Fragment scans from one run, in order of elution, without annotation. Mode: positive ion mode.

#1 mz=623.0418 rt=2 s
mass  I(rel)
269.9385  5
289.9436  6
290.9280  5
331.9538  10
351.9594  9
393.9702  26
413.9788  11
415.9733  13
455.9869  20
457.9847  6
475.9937  23
477.9891  41
478.9822  6
540.0057  100
541.0091  16
558.0165  34
559.0184  5

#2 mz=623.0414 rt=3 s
mass  I(rel)
289.9438  5
290.9273  4
331.9506  7
351.9595  9
393.9690  21
413.9771  12
415.9724  10
455.9854  18
457.9814  5
475.9923  20
477.9883  35
478.9890  4
540.0059  100
541.0087  12
558.0186  29

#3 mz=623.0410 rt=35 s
mass  I(rel)
331.9561  8
351.9601  6
393.9715  17
413.9786  9
415.9713  13
455.9876  19
457.9816  6
475.9950  14
477.9894  41
478.9894  6
540.0059  100
541.0142  10
558.0173  30

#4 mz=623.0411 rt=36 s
mass  I(rel)
289.9452  6
331.9534  8
351.9602  6
353.9554  5
393.9688  17
413.9761  13
415.9733  11
455.9877  19
457.9842  5
475.9946  21
477.9901  37
540.0057  100
541.0051  10
558.0184  33
559.0169  5

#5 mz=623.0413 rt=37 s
mass  I(rel)
125.9906  5
289.9430  4
331.9554  7
333.9510  4
351.9648  5
393.9709  20
413.9771  10
415.9724  13
455.9865  17
475.9948  19
477.9892  37
478.9910  4
540.0062  100
541.0087  10
558.0161  34

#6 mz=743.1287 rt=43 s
mass  I(rel)
105.0693  26
122.0965  17
123.0983  5
622.0287  100
623.0333  12

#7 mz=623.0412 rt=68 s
mass  I(rel)
311.9465  4
331.9542  8
351.9569  5
353.9584  4
393.9730  15
395.9666  4
413.9790  12
415.9727  13
455.9899  15
457.9774  5
475.9918  21
477.9901  31
478.9912  4
540.0060  100
541.0048  12
558.0190  30
559.0154  5

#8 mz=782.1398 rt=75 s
mass  I(rel)
144.0801  100
145.0863  5
157.0829  10
161.1063  23
162.1128  7
622.0201  16
623.0203  4

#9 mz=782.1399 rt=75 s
mass  I(rel)
144.0804  100
145.0832  8
157.0829  5
161.1064  29
162.1130  5
622.0262  16
644.0103  5
663.7068  4

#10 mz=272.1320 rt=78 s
mass  I(rel)
72.0803  2
77.0379  7
84.9593  6
91.0532  6
103.0555  5
107.0487  100
108.0528  7
115.0524  10
116.0607  2
117.0712  2
127.0560  2
128.0354  3
131.0496  2
133.0626  3
143.0485  5
145.0629  5
153.0707  2
156.0319  3
157.0643  3
161.0569  3
162.0685  3
164.0733  4
165.0654  3
181.0631  4
190.0799  3
191.0848  3
194.0721  10
195.0788  2
198.0688  2
209.0941  7
218.0721  2
219.0862  3
222.0643  4
226.0636  5
237.0905  5
240.0789  5

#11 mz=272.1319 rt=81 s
mass  I(rel)
77.0390  3
79.0543  2
91.0543  5
95.0469  3
107.0489  100
108.0523  7
115.0539  18
116.0600  4
117.0704  2
123.0435  9
131.0457  2
133.0631  3
143.0503  15
145.0653  10
161.0596  9
165.0696  3
166.0778  3
181.0678  4
189.0730  2
190.0775  2
191.0868  5
194.0743  8
209.0980  8
222.0676  3
226.0646  2
240.0751  2

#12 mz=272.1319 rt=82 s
mass  I(rel)
77.0383  3
79.0519  3
103.0541  3
105.0706  2
107.0484  100
108.0525  7
115.0535  22
116.0565  3
117.0691  3
121.0613  2
123.0430  10
131.0486  2
143.0499  15
144.0543  2
145.0639  7
149.0532  2
155.0595  2
158.9247  2
161.0583  10
164.0691  3
165.0697  2
166.0777  4
181.0637  2
189.0673  2
190.0739  2
191.0857  3
194.0713  7
195.0761  4
209.0954  5
222.0653  2
223.0757  2
237.0905  4
240.0778  3
255.1015  3

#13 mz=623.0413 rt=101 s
mass  I(rel)
269.9378  5
309.9536  5
331.9531  6
351.9567  5
353.9543  5
393.9690  20
413.9757  13
415.9684  13
455.9881  19
457.9851  6
475.9935  23
477.9885  38
540.0054  100
541.0095  11
558.0146  29

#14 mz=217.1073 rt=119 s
mass  I(rel)
84.9606  4
89.0383  6
94.0669  7
104.0509  12
106.0641  10
117.0587  8
118.0648  20
119.0732  16
120.0810  12
121.0902  9
132.0494  4
132.0777  4
134.0591  4
144.0200  4
145.0513  5
146.0588  8
147.0423  5
147.0665  32
148.0745  27
175.0634  11
176.0719  9
177.0538  10
177.0754  6
188.0463  9
188.0692  4
203.0584  19
204.0627  10
205.0733  100

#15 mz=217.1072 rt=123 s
mass  I(rel)
89.0364  8
90.0458  9
91.0545  6
94.0651  19
104.0500  20
105.0575  6
106.0614  13
107.0710  5
117.0572  57
118.0648  66
119.0739  30
120.0803  18
121.0892  7
122.0230  7
125.0494  10
130.0611  7
131.0429  7
133.0540  8
145.0507  17
146.0596  74
147.0663  78
148.0750  66
157.0515  14
160.0759  6
174.0327  10
174.0537  19
175.0617  18
176.0706  34
177.0560  35
188.0458  18
202.0513  8
203.0566  100
204.0646  33
205.0726  100

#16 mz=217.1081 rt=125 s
mass  I(rel)
90.0444  7
91.0565  6
92.0471  8
104.0500  9
105.0585  8
106.0668  10
107.0719  8
117.0572  20
118.0396  7
118.0645  30
119.0467  9
119.0723  14
120.0804  10
121.0866  6
125.0465  5
129.0584  5
130.0589  5
133.0507  7
145.0522  10
146.0349  11
146.0597  44
147.0466  10
147.0665  32
148.0749  37
174.0569  7
175.0632  12
176.0659  7
177.0549  15
188.0448  5
202.0502  11
203.0572  55
204.0636  20
205.0720  100
206.0758  5

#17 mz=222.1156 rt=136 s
mass  I(rel)
77.0374  6
91.0542  16
93.0671  6
102.0447  5
104.0490  5
106.0658  9
117.0584  5
118.0650  27
119.0722  24
120.0796  19
121.0649  6
121.0864  10
132.0554  11
133.0585  6
134.0597  11
146.0348  5
147.0442  7
147.0660  20
148.0760  56
149.0764  8
159.0657  5
160.0527  5
162.0534  5
164.0437  9
165.0528  5
175.0632  5
176.0701  28
177.0517  12
177.0763  9
179.0703  28
188.0455  10
188.0702  6
204.0642  12
205.0731  100
206.0750  15
220.0957  19

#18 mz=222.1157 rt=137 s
mass  I(rel)
79.0548  9
91.0542  20
93.0692  6
94.0645  7
95.0480  5
103.0522  7
106.0652  7
107.0734  9
108.0543  5
117.0584  5
118.0644  28
119.0709  23
120.0567  7
120.0803  27
121.0655  6
121.0857  6
130.0657  7
134.0594  7
135.0793  5
147.0428  13
147.0676  24
148.0753  37
149.0833  11
164.0455  8
174.0543  7
175.0634  9
176.0441  8
176.0704  22
177.0551  25
179.0702  26
188.0477  6
190.0487  6
204.0662  12
205.0738  100
206.0761  15
220.0976  18

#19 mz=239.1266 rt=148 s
mass  I(rel)
84.0801  10
91.0541  53
119.0500  25
120.0555  6
121.0621  5
137.0593  40
146.0565  5
152.0634  5
162.0530  6
164.0704  100
165.0718  15
175.1193  6
180.0938  7
208.0891  10
209.0957  9
221.1278  8
223.1107  15
225.0920  8
236.0797  7
237.0851  6

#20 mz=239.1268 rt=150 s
mass  I(rel)
84.0799  6
85.0618  5
91.0552  23
92.0566  6
98.9776  5
107.0517  5
108.0782  6
119.0479  16
137.0600  24
144.0787  5
163.0411  6
164.0708  100
165.0729  7
166.0802  6
175.1253  6
177.0049  5
190.0714  5
195.0763  7
202.9613  7
208.0822  11
209.0966  7
211.0738  5
218.0737  5
222.1026  7
236.0910  5
237.0883  8

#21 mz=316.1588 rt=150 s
mass  I(rel)
84.0801  6
84.9588  5
115.0544  23
119.0467  6
123.0426  9
137.0602  38
138.0644  8
144.0511  7
151.0749  14
161.0603  15
165.0811  6
176.0740  6
177.0808  6
178.0862  100
179.0863  11
180.1023  8
195.0787  9
227.0784  13
273.1091  7
285.1109  9
287.1523  6
298.1060  22
299.1140  13
314.1380  10

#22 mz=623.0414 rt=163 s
mass  I(rel)
331.9535  9
393.9686  19
413.9763  11
415.9739  12
455.9871  21
457.9836  6
475.9917  15
477.9892  38
478.9908  5
540.0055  100
541.0066  17
558.0159  25
559.0218  5

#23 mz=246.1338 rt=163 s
mass  I(rel)
84.0416  5
119.0479  7
120.0764  7
124.0895  6
137.0596  14
147.0457  5
159.0849  6
164.0702  100
165.0741  10
177.0795  7
195.0792  6
207.0769  7
222.1002  10
228.0841  5
235.0701  9
236.0808  7
237.1258  5
238.0951  5

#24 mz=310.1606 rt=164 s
mass  I(rel)
70.0656  6
84.0823  9
109.0737  8
136.0757  11
137.0690  6
139.0359  6
185.0825  9
186.0917  100
187.0943  12
193.1366  6
198.0902  18
200.1069  99
201.1136  5
228.1116  8
308.1923  6

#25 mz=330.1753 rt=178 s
mass  I(rel)
70.0650  5
84.0794  11
86.0953  12
91.0522  4
107.0482  6
115.0544  6
119.0485  6
120.0793  4
123.0461  6
126.1107  5
130.0639  7
137.0596  86
138.0962  5
143.0493  23
147.0841  5
151.0751  9
152.0617  5
160.0527  14
173.1077  5
174.0896  5
175.0745  18
177.0777  33
178.0821  13
179.0833  6
192.1015  100
193.1039  16
204.0650  7
207.0822  17
210.0458  5
215.0544  5
223.0752  8
227.1108  6
230.9333  4
251.0773  9
267.0997  5
299.1308  8

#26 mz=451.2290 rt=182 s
mass  I(rel)
72.0824  16
107.0482  89
120.0778  22
147.0439  13
177.0135  13
178.0862  13
185.0587  33
187.0753  100
188.0777  12
196.0439  11
200.1063  11
206.0840  14
211.0744  12
225.0827  14
237.0829  11
239.1011  22
240.1081  13
242.0877  11
252.0960  17
254.0928  81
255.0996  24
267.0962  14
272.1209  14
279.1512  11
315.0589  12
317.1164  17
327.1642  19
343.1204  17
345.0822  13
348.1216  18
358.1389  17
377.1608  15
393.2075  56
394.1613  17
394.2102  13
434.2201  29

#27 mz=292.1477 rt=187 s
mass  I(rel)
107.0515  6
121.0640  15
122.0656  5
137.0638  7
164.0707  100
165.0712  22
177.0766  6
184.0714  4
211.0322  7
215.8976  4
227.0740  5
230.0952  4
239.0972  4
251.1074  13
252.0836  4
254.0835  6
258.1540  4
263.1114  6
276.0552  6
278.0536  4
283.1337  5

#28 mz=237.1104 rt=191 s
mass  I(rel)
91.0540  28
166.0474  33
170.0658  29
171.0536  24
173.0660  24
174.0495  34
176.0673  51
177.0600  28
177.0697  37
178.0617  36
182.0652  28
184.0463  100
184.0615  73
185.0532  32
186.0625  42
190.0616  55
191.0783  38
192.0608  62
193.0658  29
198.0600  71
199.0654  53
200.0790  27
205.0677  46
206.0745  28
207.0635  25
214.0753  93
222.0869  28

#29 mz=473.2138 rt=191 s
mass  I(rel)
112.1123  2
398.1411  6
399.1396  4
410.1404  6
412.1607  2
414.1281  2
427.1406  2
428.1436  2
442.1645  100
443.1685  41
444.1691  7
455.1964  3
473.2068  63

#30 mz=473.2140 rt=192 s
mass  I(rel)
86.0944  4
202.0757  3
269.1198  3
383.1542  3
397.1355  3
398.1363  5
410.1390  11
411.1303  3
412.1502  4
413.1160  3
413.1630  4
414.1387  5
414.1895  3
426.1409  4
427.1392  8
428.1416  3
429.1532  3
441.1755  3
442.1660  100
443.1717  42
444.1724  6
456.2247  3

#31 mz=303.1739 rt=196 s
mass  I(rel)
93.0705  30
107.0500  19
121.0654  20
121.0881  26
124.0777  40
125.0823  26
138.0848  17
180.1007  68
182.0573  16
186.9362  22
189.0646  40
200.9142  16
232.9752  19
241.0444  19
251.1120  17
260.0933  20
275.0944  46
276.1019  100
277.1066  17
288.1029  69
289.1040  28

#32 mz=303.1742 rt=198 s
mass  I(rel)
96.0816  29
110.0969  27
120.0814  42
138.0912  25
144.0692  27
158.9319  30
162.0981  22
164.0665  28
172.0807  22
176.0714  23
180.1026  100
182.0627  27
195.1147  27
207.0798  27
221.9443  23
239.0655  22
256.1322  32
275.0946  56
276.0996  64
283.0545  27
288.1052  64

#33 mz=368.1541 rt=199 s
mass  I(rel)
91.0539  3
135.0450  3
146.0721  5
149.0560  2
150.0647  3
165.0903  4
177.0901  7
180.1023  8
190.0466  4
190.0823  5
191.0922  4
192.1062  3
204.0998  9
206.1170  100
207.1221  14
208.1260  4
223.0760  3
224.0846  5
233.0907  3
236.0854  4
239.1106  7
248.0850  4
251.0678  3
252.0807  4
253.0877  3
265.0855  4
266.0945  7
267.1019  10
282.0862  5
283.0914  4
295.0635  4
297.1122  13
298.1069  5
309.1140  2
319.0921  3
338.1028  4

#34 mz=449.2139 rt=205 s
mass  I(rel)
101.0740  12
107.0498  24
108.0816  14
124.0400  16
130.0847  13
144.0587  20
152.1060  12
153.0576  11
157.0614  12
169.0695  12
180.0786  11
180.0980  20
185.0554  27
186.0927  23
187.0772  100
188.0687  12
190.0916  12
194.0766  15
199.0785  26
201.0905  62
210.0872  12
218.0924  10
228.0979  14
229.1051  14
232.1332  19
242.1182  37
268.0962  13
282.1116  11
282.1494  11
291.0990  13
309.8846  12
325.1541  28
349.1335  14
354.1682  11
372.1239  14
431.1973  14

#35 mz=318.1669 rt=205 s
mass  I(rel)
84.0793  9
110.0698  6
124.0749  31
150.0906  5
151.9869  5
152.0723  7
163.0357  5
180.1021  100
181.1064  12
212.1145  6
219.9782  5
220.1077  8
255.1174  5
271.1459  5
301.1398  6

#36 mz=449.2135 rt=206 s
mass  I(rel)
70.0660  13
107.0473  16
143.0418  11
144.0566  25
159.0789  16
165.0573  10
180.0992  20
185.0587  22
186.0679  19
187.0736  100
188.0782  42
199.0765  28
200.0789  15
201.0877  63
206.0844  14
213.0896  17
217.1002  14
218.0806  19
227.0712  12
238.1341  11
242.1121  25
243.1189  12
266.0834  11
275.1193  15
299.1107  13
322.1999  11
325.1545  44
345.1451  11
358.1732  10
374.1288  13
418.1709  10

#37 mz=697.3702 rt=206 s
mass  I(rel)
86.0942  2
129.1066  3
215.1365  2
288.9278  4
697.3615  100

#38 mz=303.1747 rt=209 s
mass  I(rel)
68.0487  4
79.0536  12
84.0805  6
106.0641  5
110.0723  5
110.0964  11
120.0797  36
121.0877  31
122.0900  7
124.0753  89
130.0627  6
134.0940  8
135.1027  5
138.0909  45
147.0668  5
162.0902  6
180.1017  100
181.1046  11
252.0508  4

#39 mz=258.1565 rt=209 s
mass  I(rel)
96.0553  4
110.0706  4
113.0601  3
116.0690  6
120.0673  3
122.0668  2
125.0836  2
126.0902  8
127.0756  5
129.0716  2
134.0837  41
140.9168  2
141.0919  16
155.0876  7
164.0946  100
179.0948  2
180.1041  2
188.1167  3
218.9348  4
225.1310  3
226.1378  2
239.1354  2
241.0901  2

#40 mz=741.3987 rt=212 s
mass  I(rel)
129.1010  6
136.0746  4
469.1382  4
470.4232  4
510.1782  4
741.3878  100

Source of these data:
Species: Homo sapiens
Mass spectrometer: maXis
Preparation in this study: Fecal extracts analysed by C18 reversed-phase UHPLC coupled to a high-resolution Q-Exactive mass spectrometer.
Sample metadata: clinical group: Crohn's disease; material: feces
Study: IBD Severity Part 2 Human Samples
